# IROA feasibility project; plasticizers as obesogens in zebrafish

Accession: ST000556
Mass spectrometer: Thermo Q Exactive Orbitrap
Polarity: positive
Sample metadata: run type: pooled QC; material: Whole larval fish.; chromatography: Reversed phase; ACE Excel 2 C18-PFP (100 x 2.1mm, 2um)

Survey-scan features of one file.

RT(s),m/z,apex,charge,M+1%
829,544.334,1.7e6,1,30
831,104.107,2.2e6,1,6
853,294.205,5.4e6,1,19
853,221.117,3.5e6,1,15
853,235.168,2.2e6,1,17
870,482.325,1.5e6,1,27
873,524.369,2.0e6,1,30
882,104.107,1.9e6,-,-
884,546.351,1.9e6,1,27
884,149.023,1.9e6,1,8
884,279.158,3.5e6,1,17
884,524.369,2.1e7,1,30
946,244.290,1.6e6,-,-
947,242.284,1.1e8,1,18
951,434.230,1.6e7,1,30
974,281.247,3.2e6,1,20
983,269.225,1.5e6,1,21
999,391.284,3.5e6,1,26
1014,101.071,5.2e6,1,0
1021,85.076,4.6e6,-,-
1021,113.071,2.2e7,1,5
1021,124.087,7.0e6,1,7
1021,140.081,6.1e6,1,6
1021,163.097,1.4e6,-,-
1022,83.060,1.0e7,-,-
1022,99.055,1.4e7,1,5
1022,121.063,1.6e6,-,-
1022,95.060,2.1e6,-,-
1023,125.071,7.8e6,1,6
1023,153.089,2.6e6,-,-
1024,107.060,2.2e7,-,-
1024,174.090,2.0e7,1,9
1025,81.045,2.6e7,1,5
1025,179.093,1.3e7,1,8
1025,167.092,1.1e7,1,7
1025,126.066,4.5e6,-,-
1026,108.068,4.9e7,1,7
1026,133.063,1.3e7,1,8
1026,84.056,5.5e6,-,-
1026,112.063,4.1e6,1,7
1026,147.079,2.5e6,1,8
1026,98.047,3.4e6,-,-
1026,92.037,3.1e6,-,-
1026,202.108,5.1e6,1,10
1027,79.029,1.5e6,-,-
1029,176.105,1.4e7,-,-
1031,82.053,2.1e6,-,-
1031,161.081,4.3e7,1,8
1031,149.082,3.3e7,1,8
1031,79.029,2.1e6,-,-
1031,134.071,1.5e6,-,-
1032,94.052,1.8e7,1,6
1032,135.079,5.6e7,1,8
1033,123.079,1.9e7,-,-
